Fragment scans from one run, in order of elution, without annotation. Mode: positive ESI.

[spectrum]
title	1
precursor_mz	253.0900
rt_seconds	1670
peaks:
111.1378=504
123.1654=404
125.1122=468
136.0041=220
138.8923=209
151.1885=656
153.0955=239
165.1526=727
168.9951=1326
177.0287=215
179.2099=743
191.2176=232
192.9999=1614
194.1468=391
194.9845=5078
196.1980=264
197.1217=992
207.2230=1754
210.1829=413
211.0137=6680
211.8690=363
217.2337=2051
225.2224=285
235.1149=10000
236.1753=592

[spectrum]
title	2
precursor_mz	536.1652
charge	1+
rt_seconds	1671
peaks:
147.0661=395
149.0451=6289
167.0555=1455
221.0845=1177
223.0636=1055
225.0433=623
239.0956=549
281.0517=7485
299.0623=10000
326.9662=688
341.0183=1057
344.9769=2637
355.0686=235
359.0293=1554
415.0375=3901

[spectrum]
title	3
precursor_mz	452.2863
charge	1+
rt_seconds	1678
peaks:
123.1116=342
191.0900=435
195.2231=211
239.1896=310
262.0804=432
282.2354=301
295.2127=418
308.3369=230
317.2333=306
322.3180=225
333.2106=229
353.3431=250
366.6519=365
388.6714=298
389.3336=1292
392.3044=387
393.4643=421
395.3957=207
407.2496=10000
408.2571=507
416.3778=603
417.3916=265
422.2920=265
433.4894=509
434.4097=4226
435.3452=2800

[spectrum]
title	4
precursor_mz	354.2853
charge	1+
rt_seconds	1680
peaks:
103.0443=10000
175.0606=7129
266.9522=737
309.1985=338
336.3546=1081
337.2467=3069

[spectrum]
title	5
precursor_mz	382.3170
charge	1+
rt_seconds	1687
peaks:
103.0565=10000
175.0098=6084
211.1521=303
222.1381=225
270.1182=391
278.2065=246
282.2154=277
283.2030=217
284.1876=297
307.3146=234
309.1206=473
319.1769=203
321.9756=690
323.2855=608
324.0883=218
337.0831=3389
338.1040=205
340.2480=243
346.2604=410
347.0953=331
364.2465=3728
365.2967=1416

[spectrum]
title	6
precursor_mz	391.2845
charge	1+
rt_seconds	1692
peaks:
113.0885=3374
148.9539=10000
166.9818=1979
260.9518=2935
279.0974=9355
279.9515=347
373.2563=1089
374.2824=213

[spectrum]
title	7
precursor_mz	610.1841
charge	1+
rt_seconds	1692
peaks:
149.0450=1646
167.0554=280
221.0844=2484
225.0439=220
239.0949=1260
266.9985=319
281.0514=1375
285.0101=2944
299.0621=1904
311.2952=956
344.9769=429
355.0703=10000
400.9854=1187
415.0373=934
418.9951=682

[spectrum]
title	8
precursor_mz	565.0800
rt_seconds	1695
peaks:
295.2353=258
313.2921=268
343.1942=321
347.2577=267
363.3254=307
367.2002=307
371.0069=10000
414.9382=354
418.2058=267
429.0156=262
448.1542=283
459.4096=715
460.2438=2605
467.5438=328
482.9043=480
491.4954=456
502.4971=276
503.5882=262
505.2583=565
506.4107=320
507.3599=413
509.3951=497
521.3333=315
529.0172=286
535.3812=352
546.6171=817
547.4377=3826
548.3812=728

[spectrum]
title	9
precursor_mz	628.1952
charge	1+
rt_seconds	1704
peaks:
207.0147=432
223.0055=2996
241.0215=393
269.2484=803
325.2354=222
341.2614=10000
342.2502=2457
355.0350=1387
371.0567=7856
389.0207=363
395.4520=258
415.3747=301
439.3777=211
445.1231=2793
446.1870=252
529.3737=218
547.4823=234
552.4041=208
565.4471=801
568.3177=250
583.4433=289
593.2004=2983
609.6079=1037
610.5077=1202
611.2515=1287

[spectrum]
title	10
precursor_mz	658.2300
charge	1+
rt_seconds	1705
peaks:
206.9313=1018
208.0069=358
208.9317=446
222.9833=2500
223.9763=848
224.9795=1462
297.0360=302
299.0230=267
355.0190=1935
356.0204=1532
357.0352=3318
371.0338=5913
372.0607=3977
373.0560=10000
391.0692=367
431.0746=489
445.0906=1392
446.0967=1320
447.0918=4832
579.1679=246
594.1544=334
595.1287=3755

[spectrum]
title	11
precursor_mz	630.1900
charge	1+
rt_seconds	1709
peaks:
206.9745=531
208.0883=510
223.0377=4722
224.0674=1869
224.9564=3337
298.9924=692
341.3657=548
342.2764=659
355.0222=1506
356.1078=1310
357.0936=2900
371.1241=6895
372.0892=5410
373.0650=10000
389.2255=795
390.1639=353
391.0533=643
431.1776=413
445.2108=1422
446.1412=1259
447.1322=5962
570.4050=614
571.4380=455
579.1450=351
595.0952=7129
612.2675=2261
613.2035=1400
621.5464=430

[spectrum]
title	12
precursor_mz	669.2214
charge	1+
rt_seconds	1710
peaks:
194.9670=2109
297.1657=1915
315.2715=1985
325.1788=2439
365.3399=1641
369.2018=1622
393.1360=1799
396.4252=1888
447.3785=2644
457.3253=1566
484.5018=2279
487.2038=1599
533.0113=1707
537.4904=1533
549.3728=2294
558.3568=1805
559.7032=1877
571.4337=10000
579.1875=2169
582.4587=1573
588.5128=1617
606.4081=1896
608.9465=2739
609.5790=2351
613.2892=2456
650.7844=3279
651.5497=4595
653.1025=1637

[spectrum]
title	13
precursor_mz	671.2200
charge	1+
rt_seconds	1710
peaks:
313.2206=1774
352.7808=2280
411.3449=1635
413.1812=1609
429.3018=1887
439.3273=2159
474.1870=1877
489.7016=2056
509.3123=2324
551.7467=2678
555.4529=2427
568.0904=1831
570.5095=1960
572.6511=3367
573.4905=7354
586.0481=1953
593.1440=3152
594.4410=3293
595.3739=1960
597.8326=2881
608.7501=1731
611.7812=2664
625.7097=2942
635.0063=2734
636.6457=1676
652.5834=3818
653.4726=10000
654.5109=2070

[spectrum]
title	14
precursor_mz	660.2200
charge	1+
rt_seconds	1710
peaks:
207.0074=572
207.9948=489
208.9782=968
223.0378=2032
224.0554=1155
225.0358=3191
226.0114=848
227.0847=503
283.0191=391
299.0270=527
355.0761=831
356.1567=919
357.0815=3047
358.1786=1815
359.0591=2264
371.1067=1750
372.1242=3274
373.0946=10000
374.0971=4976
375.1019=6377
393.2369=379
447.0790=3542
448.1319=2148
449.1240=4973
581.2574=496
597.0422=5649
641.7614=384
642.6631=557

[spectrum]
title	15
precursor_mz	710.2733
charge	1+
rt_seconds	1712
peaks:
223.0030=1903
265.1768=2162
371.0746=10000
445.1210=4001
478.2913=1699
487.9025=1893
520.5292=1441
525.3884=2156
547.2194=1743
580.4458=1575
593.1703=4826
615.0450=3612
619.9744=2007
622.2352=2086
623.2939=2414
624.8729=1719
629.3243=2270
636.2751=2029
647.3760=8561
648.0116=1589
650.5012=3127
652.5170=1682
664.6013=1536
665.5729=6311
666.4070=2299
675.3590=1985
692.5535=7875
693.3954=3350

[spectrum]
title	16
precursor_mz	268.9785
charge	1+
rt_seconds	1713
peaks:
90.0294=154
95.0857=474
103.9048=137
104.9923=306
106.1031=150
107.0859=206
109.1014=294
117.9524=137
121.1004=211
123.1174=278
127.1130=138
137.1328=245
149.1304=199
152.8409=163
173.1091=168
177.1634=172
213.1637=285
224.7795=154
228.8215=172
251.2001=475
268.9788=10000

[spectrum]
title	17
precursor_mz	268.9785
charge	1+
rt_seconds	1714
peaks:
108.9755=392
111.0506=278
123.0926=674
127.1715=281
141.0432=283
149.0947=364
151.1736=287
155.0600=230
187.0693=311
191.2022=405
193.2215=213
211.1684=617
213.1653=1126
223.1398=223
227.1517=369
233.2202=2317
241.0845=374
251.1783=10000
252.2567=206

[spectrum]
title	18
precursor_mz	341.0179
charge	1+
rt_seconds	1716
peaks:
81.1058=1996
95.0387=2544
103.0358=430
109.0503=2032
111.1205=2300
123.0681=1882
125.0942=491
137.1311=1461
151.1216=1002
179.1365=439
193.1416=453
211.0602=457
249.2816=2101
249.9416=448
253.1462=587
267.2157=5586
281.2433=3381
282.2259=564
283.1701=432
285.1963=10000
285.8195=955
295.2635=495
299.2992=1305
322.2055=1603
323.2202=4031
324.1647=932
325.0475=4541
325.9644=2251

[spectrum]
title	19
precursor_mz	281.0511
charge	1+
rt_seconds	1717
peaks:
97.0701=385
104.9325=698
109.0396=317
123.1666=522
137.0912=270
139.1031=282
151.1265=490
165.0876=391
179.1623=288
180.1540=300
185.2019=252
207.0970=355
211.0652=381
217.2602=243
221.0795=1608
223.1807=819
225.1719=533
235.2150=1406
237.1415=245
239.0740=702
245.1526=2245
246.2114=628
249.2578=505
253.2077=967
262.1661=1015
263.1641=10000
264.2469=682
281.0538=714

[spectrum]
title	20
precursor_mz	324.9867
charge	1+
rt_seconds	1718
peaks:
111.0654=351
123.1413=853
125.1621=454
137.1038=1252
167.2014=836
171.0712=603
179.0825=497
181.1442=337
191.1991=453
193.2063=836
213.1012=449
223.2153=486
227.1675=623
251.2496=1163
265.1931=1208
266.0861=733
267.2510=1416
269.3092=431
279.1661=1656
280.1735=604
281.2195=709
283.2263=705
284.0391=368
289.3371=2084
297.2683=862
306.3691=1803
307.2865=10000
308.1436=658

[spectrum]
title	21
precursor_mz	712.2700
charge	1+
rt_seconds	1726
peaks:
184.1084=1417
191.2006=2023
373.1693=1987
411.3830=1449
447.4209=1448
519.3391=1974
522.4193=3018
527.4772=2100
566.4454=1445
571.4623=3220
593.4875=1736
600.9511=2712
614.5554=1750
625.4390=2896
631.6205=1892
633.8043=1516
638.1886=1499
652.4537=2223
653.1423=1434
654.2498=3633
656.4590=2499
667.5170=1591
677.4725=1583
684.5762=1783
693.8312=1479
694.4976=10000
695.5892=3081
702.7950=1604

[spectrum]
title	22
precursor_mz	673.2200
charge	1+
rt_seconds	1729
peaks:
381.3017=2953
399.3444=2670
400.2293=2460
403.2823=1026
468.3321=1156
483.4024=1056
484.4154=1139
491.9942=1044
532.5444=1359
543.4250=3034
554.2281=1054
556.4670=1329
575.4836=2987
578.1431=1267
580.1815=1461
585.6234=1050
601.0169=1167
609.5626=1277
610.3314=983
613.4869=1492
614.6282=2494
615.4053=3771
628.3105=2243
637.4755=1425
638.4559=5016
654.5530=4770
655.5403=10000
656.6492=2664

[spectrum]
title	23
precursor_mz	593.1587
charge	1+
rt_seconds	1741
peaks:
183.9630=878
194.9896=1037
208.0037=591
295.0671=643
355.0559=10000
371.1123=1315
389.8704=672
399.1960=941
415.1018=1043
447.1973=580
459.1732=850
466.3882=557
492.4770=548
508.1191=676
533.2847=2036
534.6821=778
535.2890=900
540.9003=679
547.5367=1063
548.4093=1198
549.2784=665
557.3074=1031
560.3669=573
574.8170=3298
575.5046=7549
576.5226=1792
577.2814=908
584.7700=2263

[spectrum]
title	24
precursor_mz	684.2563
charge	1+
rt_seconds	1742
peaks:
149.0450=2805
167.0558=524
221.0843=2859
223.0630=448
225.0430=2922
239.0948=1670
252.0755=213
281.0519=1088
285.0095=2305
295.1015=219
299.0620=1562
341.0181=6348
342.9938=312
355.0700=5835
359.0287=10000
400.9844=905
418.9964=895
429.0884=3271
475.0032=367
489.0599=210
583.2527=206

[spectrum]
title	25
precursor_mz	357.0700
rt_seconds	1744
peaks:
266.9996=138
267.9995=118
268.9963=581
270.9760=154
285.0101=1077
286.0103=898
287.0071=3911
341.0369=175
357.0681=10000

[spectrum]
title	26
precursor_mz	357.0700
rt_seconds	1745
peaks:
113.1443=546
115.0361=1069
133.0056=870
227.1826=420
245.1576=3926
265.2407=310
266.9805=1902
268.0274=1367
269.0198=10000
270.0087=412
286.9873=647
297.1068=705
312.2367=510
321.2010=333
339.2355=2301
340.2067=337
341.0511=1169

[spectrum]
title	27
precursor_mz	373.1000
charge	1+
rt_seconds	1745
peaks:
116.9678=290
142.0217=230
187.0948=211
195.0353=321
196.0404=552
197.0403=562
266.9981=398
267.9973=251
268.9960=1516
270.9722=291
283.0496=272
283.2625=872
285.0098=2517
286.0101=1672
287.0069=10000
301.0574=286
341.0371=361
357.0679=6665

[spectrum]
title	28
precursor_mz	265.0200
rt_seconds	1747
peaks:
109.0526=436
123.1077=652
125.1063=294
131.0965=312
136.9577=458
149.1618=981
151.1779=799
153.0216=436
163.1830=601
165.1418=497
166.0200=364
167.0879=403
177.1456=645
189.1487=967
191.1013=908
195.2117=454
201.1584=281
205.1155=542
207.1265=720
219.1775=1112
220.1725=388
221.1376=573
223.2207=1207
229.1441=759
237.2049=514
246.1282=793
247.2295=10000
248.0388=698

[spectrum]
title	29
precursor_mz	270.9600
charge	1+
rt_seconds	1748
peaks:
113.1236=876
123.0962=628
125.0884=856
129.0522=582
139.0920=392
154.9876=1085
158.1984=1676
159.0811=8730
161.1910=445
168.1742=429
193.1566=812
197.1401=2391
203.1715=685
205.1664=567
209.2440=397
211.1055=923
213.2330=438
223.2429=404
225.2104=1208
226.0342=518
227.1259=539
229.1151=2412
230.1085=739
235.1780=2556
243.2308=641
251.1259=453
252.2581=747
253.2319=10000

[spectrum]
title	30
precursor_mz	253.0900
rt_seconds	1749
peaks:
100.1198=347
109.0879=236
125.1421=521
147.1413=201
153.1523=353
155.0709=245
169.0260=589
171.1504=427
175.1029=848
177.0851=306
179.1261=222
183.2272=226
193.0806=1169
195.0638=6147
196.1252=374
197.2118=445
207.1658=1174
211.0342=7246
211.8445=419
217.2335=1886
235.2009=10000
236.0213=444

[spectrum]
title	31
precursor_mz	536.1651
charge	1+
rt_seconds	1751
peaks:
147.0656=355
149.0451=5479
167.0556=1283
221.0845=1209
223.0637=1042
225.0431=477
239.0949=635
281.0516=7480
299.0623=10000
326.9661=609
341.0186=984
344.9768=2379
355.0701=245
359.0291=1520
415.0372=3735

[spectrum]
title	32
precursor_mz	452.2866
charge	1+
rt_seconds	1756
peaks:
123.1155=374
151.0822=1224
179.1565=258
222.1254=251
239.1490=218
258.2404=629
266.0529=238
273.1646=213
307.2894=278
309.1453=211
317.2983=351
367.2244=354
370.2188=283
371.0771=333
372.2900=226
389.2833=2291
390.3456=540
392.1911=1042
393.2773=264
394.0556=440
395.1098=486
407.2534=10000
408.1742=282
416.3987=419
417.3394=569
430.8409=239
434.2867=5513
435.3968=2820

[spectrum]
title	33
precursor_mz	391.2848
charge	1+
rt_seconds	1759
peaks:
113.0490=5259
141.0683=861
148.9474=10000
166.9192=1714
232.9978=1656
251.0900=455
261.1118=5029
275.1829=302
279.0885=9307
289.1819=855
307.2261=295
331.1430=213
373.3097=576

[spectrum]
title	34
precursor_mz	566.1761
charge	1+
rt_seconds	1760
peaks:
164.1513=578
223.0434=765
253.0235=461
281.0710=3889
297.0929=1545
298.9104=2267
370.9148=462
372.1377=1708
392.2675=656
425.4351=644
436.3611=433
461.1496=1348
463.4730=925
468.4660=1179
479.4578=431
481.0069=703
492.4184=472
503.3434=2830
505.5001=493
506.4040=1068
508.6039=1035
511.2038=586
520.3493=1934
521.1763=10000
522.1102=901
546.3745=900
548.4200=4993
549.5554=2722

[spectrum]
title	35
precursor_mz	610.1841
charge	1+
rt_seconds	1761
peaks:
149.0449=1766
167.0557=449
221.0845=2788
225.0427=214
239.0950=1403
266.9991=483
281.0517=1459
285.0100=2942
299.0622=2012
344.9768=548
355.0702=10000
400.9851=1034
415.0371=1047
418.9962=702

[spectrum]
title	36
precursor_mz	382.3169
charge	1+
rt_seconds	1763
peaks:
103.0755=10000
154.1581=585
286.8617=536
323.2265=971
341.9717=723

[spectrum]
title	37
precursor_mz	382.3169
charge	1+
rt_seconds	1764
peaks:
103.0646=10000
175.1053=4370
219.2221=269
234.2395=216
313.2460=210
322.3537=246
323.2818=596
337.2180=2134
346.4165=484
347.2619=286
364.3714=2439
365.3564=1593

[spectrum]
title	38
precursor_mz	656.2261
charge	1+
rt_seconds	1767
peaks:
206.9223=731
222.9709=2335
297.0116=464
355.0349=3254
371.0545=10000
371.8539=351
389.0748=289
429.1555=299
445.0856=3843
593.0930=2115

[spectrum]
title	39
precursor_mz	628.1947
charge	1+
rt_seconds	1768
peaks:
207.0378=264
223.0070=1561
269.2505=392
339.3379=266
341.3111=10000
342.3992=3064
343.4001=321
355.1483=747
371.0669=4351
389.0314=293
395.3656=353
396.4032=251
428.5086=227
445.1562=1119
453.3819=211
523.2908=218
529.4246=326
543.2764=275
547.4939=323
565.4678=760
568.3705=223
582.3568=382
583.4375=382
592.3254=648
593.2743=1418
609.4731=629
610.4727=1328
611.3891=1288

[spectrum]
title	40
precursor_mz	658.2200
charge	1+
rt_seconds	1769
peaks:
206.9478=985
207.9906=445
208.9507=476
222.9953=2496
224.0508=1433
224.9457=1509
281.0433=230
283.0370=220
297.1166=518
299.2022=294
355.0639=1724
355.9932=1337
357.0679=3569
371.0390=5752
372.1185=4111
373.0507=10000
391.0293=271
392.1993=286
431.1058=373
445.0662=1584
446.1996=1409
447.1013=4485
577.4207=232
595.0901=4338
600.2747=308
613.4955=312
640.4529=646
641.4738=635

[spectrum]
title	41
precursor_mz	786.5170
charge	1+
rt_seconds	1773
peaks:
184.0658=4109
208.0337=320
433.3936=253
570.1263=243
579.6698=479
600.8641=506
601.6802=10000
602.7391=233
603.5981=692
614.7048=344
645.6329=1735
656.8116=286
668.3121=292
688.6545=767
698.4738=229
699.5708=486
705.7773=340
707.5389=240
715.5663=284
726.7452=488
727.6100=394
728.6412=651
733.8138=213
741.7150=349
743.5107=633
750.5411=669
768.5992=2556
769.7144=563

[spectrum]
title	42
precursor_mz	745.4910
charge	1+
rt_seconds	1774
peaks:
97.0684=412
117.8418=446
134.1543=496
154.9533=541
156.9722=621
163.1111=654
163.2049=565
181.1474=591
184.0735=10000
185.0777=1273
211.2572=490
211.8027=544
219.1740=4521
222.7896=525
281.9233=550
298.8277=592
336.9337=500
410.0872=527
463.2470=447
463.2866=465
599.1519=586
625.6028=558
644.0750=559
710.0282=570

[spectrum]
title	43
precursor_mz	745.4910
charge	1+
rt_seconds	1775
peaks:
184.1052=446
203.1478=515
219.0933=10000
219.9021=431
560.2670=228
604.5718=565
616.3235=319
621.5552=207
672.3582=1593
682.5892=247
726.1752=222
727.5880=1355
728.4319=3752

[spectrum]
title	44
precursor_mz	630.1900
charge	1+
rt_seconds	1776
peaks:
187.1027=1417
211.0900=1890
221.2129=1400
223.0817=1487
225.0710=1381
271.2375=2024
291.2996=1520
309.3538=1404
327.3629=1422
341.4165=3336
342.3156=2883
343.3652=2053
345.2898=5077
371.1306=3550
372.1668=1929
373.1837=3814
420.4420=3500
447.1517=2302
532.5021=1366
566.8045=1515
567.5219=2324
572.4945=2366
573.4102=4722
584.5748=1470
594.9915=5181
611.6412=3798
612.5099=10000
613.4707=5415

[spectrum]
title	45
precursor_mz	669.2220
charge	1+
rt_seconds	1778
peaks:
195.0410=2024
355.2799=1557
421.3040=2652
483.3876=3593
484.5006=7787
531.2338=1640
531.9149=1405
539.2776=1886
546.6514=1313
570.5012=1608
571.4600=10000
581.4687=1311
583.9637=3073
587.5013=1992
588.5769=3312
593.3661=2861
605.5084=1633
606.5643=5796
609.3507=2989
611.4625=4014
613.4199=5155
624.0798=1546
624.9359=1362
634.4257=1607
650.7625=3371
651.5903=7353
652.5499=4828
660.8729=2196

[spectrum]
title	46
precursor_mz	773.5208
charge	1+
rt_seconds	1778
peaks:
93.0428=482
163.1119=565
163.1406=536
184.0735=10000
185.0776=1153
217.8149=481
219.1744=5474
226.8089=623
377.6819=499
411.3713=516
585.3361=484
594.4222=512
725.6020=517

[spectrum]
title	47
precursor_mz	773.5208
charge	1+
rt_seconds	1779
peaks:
184.0869=786
203.1324=501
219.1862=3616
364.3268=956
439.4593=710
453.4696=406
488.2551=410
489.1712=537
533.4827=401
546.4054=395
563.3765=632
614.7616=778
630.5638=693
632.5833=3394
633.3921=464
663.5702=443
675.8267=626
699.6681=762
713.7926=568
714.6851=1030
715.6406=515
727.5859=418
728.5646=407
729.7925=397
730.6257=699
737.6104=1466
755.5663=10000
756.6865=414

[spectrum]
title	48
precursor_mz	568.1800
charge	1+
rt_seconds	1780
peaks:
183.0114=560
211.1286=590
223.0373=588
281.1525=731
283.1760=715
299.1526=509
301.0597=850
327.2229=677
438.3510=626
451.3551=459
461.2869=494
463.2314=2524
464.2169=634
468.5161=511
481.2980=1746
487.4265=811
491.1439=473
504.9673=1804
505.5880=2708
507.6992=883
508.3887=1099
510.3123=2004
522.2329=2417
523.3084=10000
525.8781=667
549.6868=806
550.4643=4934
551.5057=2573

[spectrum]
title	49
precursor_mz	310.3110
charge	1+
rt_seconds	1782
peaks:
100.1038=696
118.0847=457
123.1087=711
152.0511=450
156.1505=457
175.1252=535
184.1938=427
191.1386=442
194.9536=420
198.1575=547
228.0905=493
236.2348=902
238.0472=515
239.2414=451
242.2583=517
250.1523=526
251.0574=533
252.1148=974
265.1129=3874
266.3011=443
268.0880=1346
269.0375=1952
274.3109=481
275.3264=2253
282.2463=554
292.1711=10000
293.2220=6382
294.2240=576

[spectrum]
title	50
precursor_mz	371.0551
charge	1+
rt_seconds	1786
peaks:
129.0069=553
147.0665=463
194.9952=2333
203.1904=254
241.1818=690
252.9989=256
259.1564=2136
268.8093=597
295.0216=1221
311.1320=1256
313.1149=264
325.2547=304
326.2275=268
329.0237=10000
329.9190=279
352.2864=273
353.1318=2205
355.1661=4111

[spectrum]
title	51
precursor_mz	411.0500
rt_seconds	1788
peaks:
216.9594=10000
329.1943=1106
355.1558=2238
369.0896=202
392.3089=209
393.1524=735

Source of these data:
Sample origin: Mus musculus
MS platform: LTQ Orbitrap Velos
Time: 1 days
Material: lung
Method: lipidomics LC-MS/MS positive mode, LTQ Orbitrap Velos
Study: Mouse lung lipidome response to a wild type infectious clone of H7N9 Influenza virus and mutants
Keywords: omics, lipidomics, H7N9
